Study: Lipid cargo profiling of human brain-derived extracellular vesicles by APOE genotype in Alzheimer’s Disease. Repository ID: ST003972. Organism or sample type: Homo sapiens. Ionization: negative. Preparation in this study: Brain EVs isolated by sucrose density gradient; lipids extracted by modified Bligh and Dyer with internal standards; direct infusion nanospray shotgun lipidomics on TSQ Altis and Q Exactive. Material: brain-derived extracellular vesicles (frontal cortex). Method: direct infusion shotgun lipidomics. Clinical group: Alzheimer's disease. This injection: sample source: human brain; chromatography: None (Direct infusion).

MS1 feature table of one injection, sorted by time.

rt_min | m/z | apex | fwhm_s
1.60 | 599.321 | 6.5e4 | 12
1.60 | 661.547 | 6.1e4 | 6
1.61 | 626.529 | 1.2e5 | 13
1.61 | 582.284 | 1.1e5 | 8
1.61 | 807.503 | 1.1e5 | 9
1.61 | 722.515 | 7.5e4 | 19
1.61 | 936.843 | 5.6e4 | 7
1.62 | 970.942 | 1.6e5 | 12
1.62 | 827.520 | 1.2e5 | 12
1.62 | 958.922 | 1.1e5 | 13
1.62 | 808.932 | 1.1e5 | 12
1.63 | 759.538 | 1.1e5 | 15
1.63 | 921.851 | 1.0e5 | 13
1.63 | 914.640 | 9.9e4 | 11
1.63 | 866.521 | 7.1e4 | 8
1.63 | 710.471 | 6.1e4 | 5
1.65 | 626.951 | 1.6e5 | 4
1.65 | 942.927 | 1.5e5 | 13
1.65 | 858.928 | 1.4e5 | 7
1.65 | 575.948 | 1.3e5 | 12
1.65 | 667.945 | 1.2e5 | 5
1.65 | 975.923 | 1.1e5 | 8
1.65 | 560.455 | 1.1e5 | 12
1.65 | 693.445 | 1.1e5 | 6
1.65 | 876.432 | 9.5e4 | 5
1.65 | 934.944 | 8.0e4 | 5
1.65 | 902.936 | 6.9e4 | 19
1.65 | 891.927 | 6.6e4 | 4
1.65 | 799.564 | 6.4e4 | 5
1.65 | 886.943 | 5.6e4 | 4
1.67 | 821.858 | 6.2e4 | 5
1.67 | 852.506 | 1.3e5 | 13
1.67 | 670.943 | 7.9e4 | 15
1.67 | 656.511 | 6.4e4 | 7
1.67 | 754.576 | 6.4e4 | 3
1.67 | 937.942 | 6.1e4 | 5
1.67 | 823.532 | 6.0e4 | 3
1.67 | 714.302 | 5.5e4 | 5
1.67 | 769.572 | 5.0e4 | 4
1.67 | 655.563 | 4.7e4 | 4
1.69 | 571.498 | 4.5e4 | 5
1.73 | 724.989 | 1.7e5 | 3
1.73 | 846.642 | 1.7e5 | 4
1.73 | 712.989 | 1.6e5 | 4
1.73 | 655.508 | 1.3e5 | 4
1.73 | 827.494 | 1.3e5 | 4
1.73 | 882.514 | 1.3e5 | 4
1.73 | 843.596 | 1.0e5 | 4
1.73 | 814.524 | 8.8e4 | 5
1.73 | 667.945 | 8.3e4 | 6
1.73 | 805.503 | 7.8e4 | 4
1.73 | 844.535 | 7.8e4 | 2
1.73 | 790.940 | 7.6e4 | 4
1.73 | 567.951 | 6.9e4 | 5
1.73 | 558.314 | 6.7e4 | 2
1.73 | 717.942 | 6.5e4 | 8
1.73 | 805.521 | 6.2e4 | 8
1.73 | 974.790 | 6.0e4 | 2
1.73 | 557.321 | 6.0e4 | 2
1.73 | 634.949 | 5.7e4 | 4
1.73 | 558.956 | 5.6e4 | 4
1.73 | 935.671 | 5.5e4 | 5
1.73 | 782.548 | 5.4e4 | 5
1.73 | 581.295 | 5.0e4 | 2
1.73 | 808.932 | 9.5e4 | 4
1.73 | 849.662 | 9.3e4 | 4
1.74 | 711.479 | 1.3e5 | 12
1.74 | 640.347 | 1.3e5 | 4
1.74 | 699.981 | 8.1e4 | 3
1.75 | 738.503 | 1.7e5 | 3
1.75 | 783.467 | 1.4e5 | 4
1.75 | 803.564 | 1.3e5 | 3
1.75 | 842.593 | 1.2e5 | 4
1.75 | 580.326 | 1.1e5 | 4
1.75 | 609.358 | 1.0e5 | 4
1.75 | 660.449 | 8.9e4 | 3
1.75 | 930.636 | 8.3e4 | 9
1.75 | 610.452 | 8.2e4 | 5
1.75 | 574.957 | 8.0e4 | 4
1.75 | 889.579 | 7.1e4 | 6
1.75 | 835.568 | 6.9e4 | 6
1.75 | 630.207 | 6.9e4 | 6
1.75 | 710.447 | 5.9e4 | 3
1.75 | 640.949 | 5.9e4 | 5
1.75 | 904.951 | 5.4e4 | 5
1.76 | 604.951 | 8.6e4 | 25
1.76 | 886.924 | 7.3e4 | 9
1.76 | 870.930 | 6.0e4 | 15
1.76 | 650.944 | 3.7e4 | 5
1.76 | 871.951 | 3.4e4 | 4
1.77 | 836.928 | 2.8e4 | 5
1.80 | 720.940 | 1.6e5 | 12
1.80 | 769.518 | 7.8e4 | 8
1.80 | 840.575 | 1.7e5 | 4
1.80 | 795.519 | 1.7e5 | 7
1.80 | 863.639 | 1.4e5 | 7
1.80 | 932.523 | 1.4e5 | 4
1.80 | 958.922 | 1.4e5 | 4
1.80 | 845.568 | 1.3e5 | 8
1.80 | 659.551 | 1.3e5 | 12
1.80 | 763.553 | 1.3e5 | 7
1.80 | 745.559 | 1.2e5 | 7
1.80 | 627.476 | 1.1e5 | 4
1.80 | 780.569 | 1.1e5 | 7
1.80 | 881.520 | 1.1e5 | 7
1.80 | 652.393 | 1.1e5 | 7
1.80 | 743.543 | 1.1e5 | 7
1.80 | 751.529 | 1.0e5 | 7
1.80 | 596.357 | 1.0e5 | 8
1.80 | 777.565 | 9.6e4 | 10
1.80 | 960.937 | 9.5e4 | 8
1.80 | 669.579 | 8.5e4 | 5
1.80 | 698.604 | 8.3e4 | 7
1.80 | 729.564 | 8.2e4 | 11
1.80 | 776.943 | 8.1e4 | 12
1.80 | 912.569 | 7.8e4 | 6
1.80 | 936.843 | 7.8e4 | 8
1.80 | 968.946 | 7.6e4 | 15
1.80 | 954.843 | 7.6e4 | 4
1.80 | 826.560 | 7.5e4 | 7
1.80 | 812.508 | 7.4e4 | 4
1.80 | 830.519 | 7.2e4 | 4
1.80 | 703.506 | 7.1e4 | 5
1.80 | 630.551 | 6.4e4 | 4
1.80 | 571.497 | 5.7e4 | 2
1.80 | 851.640 | 5.4e4 | 6
1.80 | 876.652 | 5.3e4 | 6
1.82 | 854.936 | 1.5e5 | 9
1.82 | 798.563 | 8.3e4 | 5
1.82 | 844.535 | 6.9e4 | 5
1.82 | 765.526 | 6.3e4 | 6
1.82 | 700.601 | 5.2e4 | 5
1.82 | 910.939 | 3.8e4 | 5
1.83 | 864.652 | 1.6e5 | 8
1.83 | 852.506 | 1.1e5 | 12
1.83 | 768.958 | 6.7e4 | 12
1.83 | 710.973 | 6.7e4 | 3
1.83 | 567.436 | 5.3e4 | 4
1.83 | 835.568 | 4.9e4 | 4
1.84 | 776.560 | 1.7e5 | 7
1.84 | 558.333 | 1.4e5 | 7
1.84 | 728.012 | 1.2e5 | 7
1.84 | 759.538 | 1.1e5 | 7
1.84 | 565.333 | 9.7e4 | 8
1.84 | 872.676 | 8.9e4 | 14
1.84 | 974.789 | 8.3e4 | 7
1.84 | 808.512 | 8.0e4 | 4
1.84 | 795.572 | 7.8e4 | 8
1.84 | 769.571 | 5.3e4 | 5
1.84 | 671.595 | 4.8e4 | 3
1.85 | 554.954 | 9.0e4 | 25
1.85 | 558.315 | 5.3e4 | 8
1.85 | 786.932 | 4.9e4 | 7
1.86 | 850.636 | 9.5e4 | 8
1.87 | 827.494 | 1.4e5 | 7
1.87 | 882.513 | 1.1e5 | 5
1.87 | 854.521 | 9.2e4 | 7
1.87 | 617.948 | 8.3e4 | 7
1.87 | 846.622 | 8.2e4 | 5
1.87 | 651.476 | 7.9e4 | 12
1.87 | 656.511 | 7.6e4 | 6
1.87 | 763.526 | 6.7e4 | 7
1.87 | 574.957 | 6.5e4 | 5
1.87 | 891.607 | 6.3e4 | 5
1.87 | 756.518 | 5.3e4 | 5
1.87 | 821.536 | 1.0e5 | 3
1.87 | 832.515 | 9.6e4 | 8
1.87 | 776.437 | 8.3e4 | 7
1.87 | 763.511 | 7.3e4 | 6
1.87 | 842.549 | 6.6e4 | 7
1.88 | 759.519 | 1.8e5 | 7
1.88 | 673.482 | 1.7e5 | 3
1.88 | 865.655 | 1.7e5 | 5
1.88 | 819.519 | 1.6e5 | 7
1.88 | 892.535 | 1.5e5 | 7
1.88 | 680.576 | 1.5e5 | 12
1.88 | 743.487 | 1.5e5 | 8
1.88 | 779.580 | 1.5e5 | 7
1.88 | 586.315 | 1.5e5 | 5
1.88 | 875.930 | 1.5e5 | 5
1.88 | 860.943 | 1.4e5 | 12
1.88 | 901.547 | 1.4e5 | 3
1.88 | 925.926 | 1.4e5 | 5
1.88 | 842.593 | 1.4e5 | 7
1.88 | 705.436 | 1.4e5 | 3
1.88 | 640.347 | 1.3e5 | 3
1.88 | 942.809 | 1.3e5 | 11
1.88 | 728.562 | 1.3e5 | 7
1.88 | 754.517 | 1.3e5 | 6
1.88 | 942.928 | 1.3e5 | 12
1.88 | 701.532 | 1.3e5 | 7
1.88 | 723.479 | 1.2e5 | 8
1.88 | 917.541 | 1.2e5 | 7
1.88 | 708.438 | 1.2e5 | 7
1.88 | 754.538 | 1.2e5 | 7
1.88 | 668.576 | 1.2e5 | 12
1.88 | 626.529 | 1.1e5 | 12
1.88 | 809.517 | 1.1e5 | 7
1.88 | 876.671 | 1.1e5 | 8
1.88 | 819.537 | 1.1e5 | 7
